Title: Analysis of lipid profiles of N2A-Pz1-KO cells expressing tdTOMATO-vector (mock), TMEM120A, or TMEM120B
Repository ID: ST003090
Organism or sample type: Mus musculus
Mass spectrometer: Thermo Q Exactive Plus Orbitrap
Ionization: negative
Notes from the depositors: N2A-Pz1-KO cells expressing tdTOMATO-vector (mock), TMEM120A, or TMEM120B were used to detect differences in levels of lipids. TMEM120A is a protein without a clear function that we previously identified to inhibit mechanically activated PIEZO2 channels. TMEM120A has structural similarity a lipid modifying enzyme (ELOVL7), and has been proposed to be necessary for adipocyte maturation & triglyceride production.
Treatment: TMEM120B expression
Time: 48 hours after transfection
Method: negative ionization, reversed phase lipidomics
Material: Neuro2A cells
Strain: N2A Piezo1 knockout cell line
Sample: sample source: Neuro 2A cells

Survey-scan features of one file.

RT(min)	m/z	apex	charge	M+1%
11.35	365.267	1.3e5	-	-
11.35	388.292	7.2e4	-	-
11.35	400.255	6.2e4	-	-
11.35	428.304	6.0e4	-	-
11.35	211.134	5.5e4	-	-
11.36	583.245	2.5e5	-	-
11.36	488.894	1.6e5	-	-
11.36	431.337	1.1e5	-	-
11.36	490.891	9.7e4	-	-
11.36	233.082	9.2e4	-	-
11.36	204.036	8.8e4	-	-
11.36	432.260	7.3e4	-	-
11.36	277.180	1.8e5	-	-
11.36	250.976	1.4e5	-	-
11.36	367.266	1.1e5	-	-
11.36	780.470	9.8e4	-	-
11.36	405.223	9.5e4	-	-
11.36	401.327	8.9e4	-	-
11.37	412.255	1.4e5	-	-
11.37	492.362	1.0e5	-	-
11.38	393.268	2.5e5	-	-
11.38	255.105	2.5e5	-	-
11.38	375.273	2.3e5	-	-
11.38	481.254	1.3e5	-	-
11.38	352.219	1.2e5	-	-
11.38	477.197	8.0e4	-	-
11.39	333.245	2.8e5	-	-
11.39	413.222	1.6e5	-	-
11.39	219.030	1.6e5	-	-
11.39	306.045	1.6e5	-	-
11.39	429.301	1.2e5	-	-
11.39	363.263	9.6e4	-	-
11.39	394.231	6.7e4	-	-
11.40	561.489	2.7e5	1	38
11.40	313.191	2.5e5	-	-
11.41	227.202	2.6e5	-	-
11.41	840.500	2.6e5	-	-
11.41	894.686	2.4e5	-	-
11.41	320.249	2.4e5	-	-
11.41	429.268	2.0e5	-	-
11.41	370.278	1.9e5	-	-
11.41	216.038	1.8e5	-	-
11.41	975.687	1.7e5	-	-
11.41	628.716	1.2e5	-	-
11.41	535.343	1.2e5	-	-
11.41	474.271	1.2e5	-	-
11.42	291.209	3.2e5	-	-
11.42	491.359	3.0e5	-	-
11.42	318.249	2.3e5	-	-
11.42	811.679	2.3e5	-	-
11.42	535.472	2.1e5	1	37
11.42	430.870	2.0e5	-	-
11.42	893.683	1.8e5	-	-
11.42	536.362	1.5e5	-	-
11.42	250.145	1.5e5	-	-
11.42	255.493	1.3e5	-	-
11.43	258.240	3.3e5	-	-
11.43	359.265	2.9e5	-	-
11.43	395.228	2.7e5	-	-
11.43	422.213	1.3e5	-	-
11.43	221.023	2.9e5	-	-
11.43	583.470	2.3e5	-	-
11.43	502.245	2.1e5	-	-
11.43	235.022	1.6e5	-	-
11.43	312.172	1.5e5	-	-
11.43	698.364	1.1e5	-	-
11.43	484.213	1.1e5	-	-
11.44	388.253	3.0e5	-	-
11.44	293.207	1.8e5	-	-
11.44	409.243	1.3e5	-	-
11.44	435.213	1.3e5	-	-
11.44	780.470	1.2e5	-	-
11.44	302.241	1.1e5	-	-
11.44	255.345	9.2e4	-	-
11.45	220.027	3.1e5	-	-
11.45	323.220	2.7e5	-	-
11.45	403.304	2.0e5	-	-
11.45	256.105	1.7e5	-	-
11.45	433.256	1.6e5	-	-
11.45	233.155	1.1e5	-	-
11.46	399.251	2.5e5	-	-
11.46	319.257	2.4e5	-	-
11.46	428.873	1.8e5	-	-
11.46	377.270	1.2e5	-	-
11.46	354.213	1.1e5	-	-
11.46	429.301	1.1e5	-	-
11.46	254.973	1.0e5	-	-
11.47	779.466	2.1e5	-	-
11.47	353.217	1.7e5	-	-
11.47	768.542	1.4e5	-	-
11.48	340.210	3.3e5	-	-
11.48	255.365	2.5e5	-	-
11.48	431.337	1.4e5	-	-
11.48	359.297	1.0e5	-	-
11.48	477.197	7.7e4	-	-
11.49	395.195	2.1e5	-	-
11.49	490.891	1.3e5	-	-
11.49	393.277	1.7e5	-	-
11.49	417.303	1.4e5	-	-
11.50	255.190	2.3e5	-	-
11.50	662.441	1.5e5	-	-
11.50	374.277	1.3e5	-	-
11.50	405.223	1.1e5	-	-
11.50	426.876	1.1e5	-	-
11.50	394.231	9.0e4	-	-
11.50	385.257	7.0e4	-	-
11.51	698.466	2.4e5	-	-
11.51	401.338	1.6e5	-	-
11.51	534.000	1.2e5	-	-
11.51	535.343	9.0e4	-	-
11.51	440.338	8.5e4	-	-
11.52	661.439	2.0e5	-	-
11.52	363.263	9.1e4	-	-
11.53	611.573	1.1e5	-	-
11.53	680.452	9.4e4	-	-
11.53	269.212	7.1e4	-	-
11.54	410.276	3.0e5	-	-
11.55	805.482	9.6e4	-	-
11.55	239.129	6.5e4	-	-
11.55	580.362	5.7e4	-	-
11.56	351.186	2.7e5	-	-
11.56	401.236	1.7e5	-	-
11.56	640.560	9.7e4	-	-
11.56	584.474	7.3e4	-	-
11.56	253.145	6.3e4	-	-
11.56	723.477	2.7e5	1	31
11.56	307.255	2.7e5	-	-
11.56	588.508	1.7e5	-	-
11.56	469.255	1.4e5	-	-
11.56	639.557	1.4e5	-	-
11.58	463.012	3.0e5	-	-
11.58	419.283	1.7e5	-	-
11.58	345.272	1.5e5	-	-
11.58	328.257	8.6e4	-	-
11.59	587.504	3.2e5	-	-
11.59	379.225	2.2e5	-	-
11.59	609.487	2.0e5	1	55
11.59	353.183	1.9e5	-	-
11.59	415.265	1.1e5	-	-
11.59	637.589	9.9e4	-	-
11.59	211.098	9.7e4	-	-
11.59	311.455	8.7e4	-	-
11.60	394.317	1.8e5	-	-
11.60	457.276	1.2e5	-	-
11.60	455.316	1.0e5	-	-
11.60	213.186	9.5e4	-	-
11.60	428.324	8.7e4	-	-
11.60	596.429	7.7e4	-	-
11.61	327.254	3.0e5	-	-
11.61	370.295	2.3e5	1	24
11.61	570.548	1.8e5	-	-
11.61	350.310	1.7e5	-	-
11.61	412.276	1.6e5	-	-
11.61	400.292	1.6e5	-	-
11.61	341.225	1.3e5	-	-
11.61	691.491	8.3e4	-	-
11.61	831.497	7.7e4	-	-
11.61	510.229	7.2e4	-	-
11.61	427.285	6.4e4	-	-
11.62	749.495	2.7e5	-	-
11.62	836.569	1.2e5	-	-
11.62	326.188	9.6e4	-	-
11.62	945.716	9.0e4	-	-
11.62	349.236	2.3e5	-	-
11.62	367.266	1.9e5	-	-
11.62	496.437	1.8e5	-	-
11.62	319.222	1.7e5	-	-
11.62	461.015	1.4e5	-	-
11.62	341.204	1.1e5	-	-
11.62	204.942	9.5e4	-	-
11.62	393.320	7.2e4	-	-
11.62	366.270	6.6e4	-	-
11.63	281.299	1.3e5	-	-
11.63	673.600	1.3e5	-	-
11.63	444.341	1.2e5	-	-
11.63	456.280	1.2e5	-	-
11.63	835.308	1.2e5	-	-
11.63	411.279	8.2e4	-	-
11.63	281.118	6.2e4	-	-
11.64	339.207	2.9e5	-	-
11.64	343.272	2.4e5	-	-
11.64	359.261	2.1e5	-	-
11.64	401.289	1.9e5	-	-
11.64	435.259	1.6e5	-	-
11.64	431.239	1.2e5	-	-
11.64	392.255	1.1e5	-	-
11.64	768.542	9.1e4	-	-
11.64	454.320	9.0e4	-	-
11.64	290.299	8.1e4	-	-
11.64	297.243	6.7e4	-	-
11.64	837.281	6.5e4	-	-
11.64	252.001	6.4e4	-	-
11.65	403.285	2.3e5	-	-
11.65	371.328	2.1e5	-	-
11.65	298.283	1.9e5	-	-
11.65	281.197	1.4e5	-	-
11.65	655.421	1.4e5	-	-
11.65	379.233	1.4e5	-	-
11.65	957.524	9.0e4	-	-
11.65	367.229	8.0e4	-	-
11.65	282.404	7.5e4	-	-
11.65	426.289	6.3e4	-	-
11.65	805.481	5.9e4	-	-
11.65	252.998	5.8e4	-	-
11.65	494.361	5.6e4	-	-
11.66	429.320	1.8e5	-	-
11.66	421.210	1.5e5	-	-
11.66	971.731	1.3e5	-	-
11.66	284.256	1.1e5	-	-
11.66	492.346	1.0e5	-	-
11.66	571.552	8.0e4	-	-
11.66	264.160	6.9e4	-	-
11.66	205.050	4.6e4	-	-
11.67	479.386	2.1e5	-	-
11.67	431.048	2.0e5	-	-
11.67	344.265	1.5e5	-	-
11.67	463.364	1.2e5	-	-
11.67	281.302	1.2e5	-	-
11.67	318.228	1.1e5	-	-
11.67	596.429	9.0e4	-	-
11.67	539.395	8.4e4	-	-
11.67	259.999	7.8e4	-	-
11.67	232.085	5.0e4	-	-
11.67	242.221	4.8e4	-	-
11.68	281.400	2.7e5	-	-
11.68	429.370	2.2e5	-	-
11.68	507.270	1.7e5	-	-
11.68	467.006	1.3e5	-	-
11.68	587.493	1.2e5	-	-
11.68	448.229	1.2e5	-	-
11.68	889.727	9.8e4	-	-
11.68	455.332	9.0e4	-	-
11.68	613.520	8.9e4	-	-
11.68	327.290	8.7e4	-	-
11.68	211.134	6.9e4	-	-
11.68	264.034	6.7e4	-	-
11.68	393.280	9.0e4	-	-
11.69	1056.540	8.7e4	-	-
11.69	281.198	8.4e4	-	-
11.69	717.472	7.9e4	-	-
11.69	375.292	7.9e4	-	-
11.69	254.221	6.6e4	-	-
11.70	427.054	2.6e5	-	-
11.70	465.009	2.3e5	-	-
11.70	453.335	2.2e5	-	-
11.70	750.498	1.4e5	-	-
11.70	373.275	9.1e4	-	-
11.70	457.371	6.3e4	-	-
11.70	422.247	5.4e4	-	-
11.70	386.327	4.9e4	-	-
11.71	366.226	2.9e5	-	-
11.71	413.267	2.8e5	1	42
11.71	609.261	1.7e5	-	-
11.71	436.292	1.2e5	1	42
11.71	439.238	8.8e4	-	-
11.71	589.273	8.4e4	-	-
11.71	503.213	7.7e4	-	-
11.71	412.276	7.7e4	-	-
11.71	480.354	6.9e4	-	-
11.71	832.500	5.7e4	-	-
11.71	892.556	4.9e4	-	-
11.72	429.051	2.8e5	-	-
11.72	810.552	2.3e5	1	60
11.72	403.264	1.7e5	-	-
11.72	433.045	8.8e4	-	-
11.72	506.325	8.1e4	-	-
11.72	635.502	7.8e4	-	-
11.72	430.373	6.1e4	-	-
11.72	530.232	4.4e4	-	-
11.73	217.003	3.2e5	-	-
11.73	437.289	2.4e5	1	30
11.73	474.362	1.6e5	-	-
11.73	513.242	8.8e4	-	-
11.73	462.018	4.7e4	-	-
11.74	461.228	8.6e4	-	-
11.74	653.571	6.4e4	-	-
11.74	404.987	5.8e4	-	-
11.74	466.012	5.2e4	-	-
11.74	228.057	4.5e4	-	-
11.74	423.207	4.3e4	-	-
11.74	432.051	4.1e4	-	-
11.75	457.276	6.8e4	-	-
11.75	712.379	5.4e4	-	-
11.75	443.355	4.7e4	-	-
11.75	207.995	4.4e4	-	-
11.75	595.398	5.9e4	-	-
11.75	361.264	5.3e4	-	-
11.75	500.967	5.3e4	-	-
11.75	407.187	4.8e4	-	-
11.75	293.176	4.2e4	-	-
11.76	691.265	5.7e4	-	-
11.76	291.989	4.5e4	-	-
11.77	427.252	9.0e4	-	-
11.77	353.306	7.4e4	-	-
11.77	233.045	4.5e4	-	-
11.78	217.003	3.2e5	-	-
11.78	630.375	1.5e5	1	37
11.78	610.400	6.7e4	-	-
11.78	204.942	5.6e4	-	-
11.79	239.034	5.6e4	-	-
11.80	876.525	1.7e5	1	56
11.80	234.026	7.1e4	-	-
11.80	255.363	5.0e4	-	-
11.80	305.049	4.6e4	-	-
11.80	243.160	4.5e4	-	-
11.81	330.270	6.4e4	-	-
11.81	583.245	6.4e4	-	-
11.81	469.353	5.2e4	-	-
11.81	296.008	5.0e4	-	-
11.82	319.264	2.9e5	-	-
11.82	495.441	4.6e4	-	-
11.83	796.527	1.1e5	-	-
11.83	958.529	5.4e4	-	-
11.83	223.007	5.1e4	-	-
11.84	375.273	1.6e5	1	22
11.84	481.255	4.9e4	-	-
11.85	433.255	9.7e4	-	-
11.85	374.277	9.0e4	-	-
11.85	791.489	8.4e4	-	-
11.85	355.285	7.9e4	-	-
11.85	465.431	6.9e4	-	-
11.85	515.257	4.2e4	-	-
11.86	373.010	1.0e5	-	-
11.86	224.023	7.1e4	-	-
11.86	927.539	4.6e4	-	-
11.87	320.267	7.2e4	-	-
11.87	204.942	5.3e4	-	-
11.92	201.026	1.5e5	-	-
11.92	369.301	1.0e5	-	-
11.92	808.245	4.6e4	-	-
11.93	865.506	8.2e4	-	-
11.93	371.277	6.1e4	-	-
11.94	403.252	1.9e5	1	20
11.94	471.270	1.6e5	-	-
11.94	902.541	9.0e4	-	-
11.94	591.403	8.0e4	-	-
11.94	822.543	6.2e4	-	-
11.94	392.242	5.6e4	-	-
11.95	412.292	2.9e5	1	22
11.95	553.273	8.1e4	1	31
11.95	720.444	5.6e4	-	-
11.95	693.472	4.8e4	-	-
11.95	365.223	4.7e4	-	-
11.96	369.282	2.7e5	1	20
11.96	638.440	1.9e5	1	36
11.96	343.241	6.0e4	-	-
11.96	866.509	4.9e4	-	-
11.97	390.271	2.1e5	-	-
11.97	472.274	4.9e4	-	-
11.97	903.544	4.5e4	-	-
11.98	368.285	7.7e4	-	-
11.98	451.283	6.3e4	1	34
11.98	280.979	6.1e4	-	-
11.99	821.540	2.3e5	-	-
11.99	475.364	1.8e5	1	27
11.99	521.361	6.5e4	1	30
11.99	788.533	4.3e4	1	49
12.00	708.483	1.6e5	1	34
12.00	400.292	4.7e4	-	-
12.00	721.494	4.4e4	-	-
12.00	746.460	6.2e4	1	39
12.00	299.006	5.9e4	-	-
12.00	459.270	4.6e4	-	-
12.01	217.003	3.0e5	-	-
12.01	403.343	1.4e5	1	30
12.01	401.289	9.2e4	-	-
12.01	261.024	5.1e4	-	-
12.02	357.280	2.1e5	1	26
12.02	1154.717	7.0e4	-	-
12.03	450.324	6.6e4	1	29
12.04	377.267	1.4e5	-	-
12.05	801.492	5.2e4	-	-
12.05	204.942	5.2e4	-	-
12.05	850.585	4.3e4	-	-
12.06	206.007	1.3e5	-	-
12.06	536.372	1.1e5	-	-
12.07	469.029	1.4e5	-	-
12.07	204.036	1.2e5	-	-
12.07	291.007	1.2e5	-	-
12.07	238.037	5.5e4	-	-
12.07	531.044	4.4e4	-	-
12.07	320.997	4.4e4	-	-
12.07	362.982	4.1e4	-	-
12.07	367.039	1.8e5	-	-
12.07	265.048	8.3e4	-	-
12.07	455.013	4.5e4	-	-
12.08	285.035	2.6e5	-	-
12.08	817.504	4.4e4	-	-
12.09	403.000	4.5e4	-	-
12.09	607.421	4.4e4	-	-
12.09	867.522	4.2e4	1	63
12.10	835.592	7.5e4	-	-
12.10	551.032	5.3e4	-	-
12.11	478.318	5.9e4	-	-
12.13	226.058	1.7e5	-	-
12.13	834.588	1.4e5	-	-
12.13	796.573	7.1e4	-	-
12.13	204.942	5.8e4	-	-
12.13	822.553	5.5e4	-	-
12.13	743.487	5.3e4	-	-
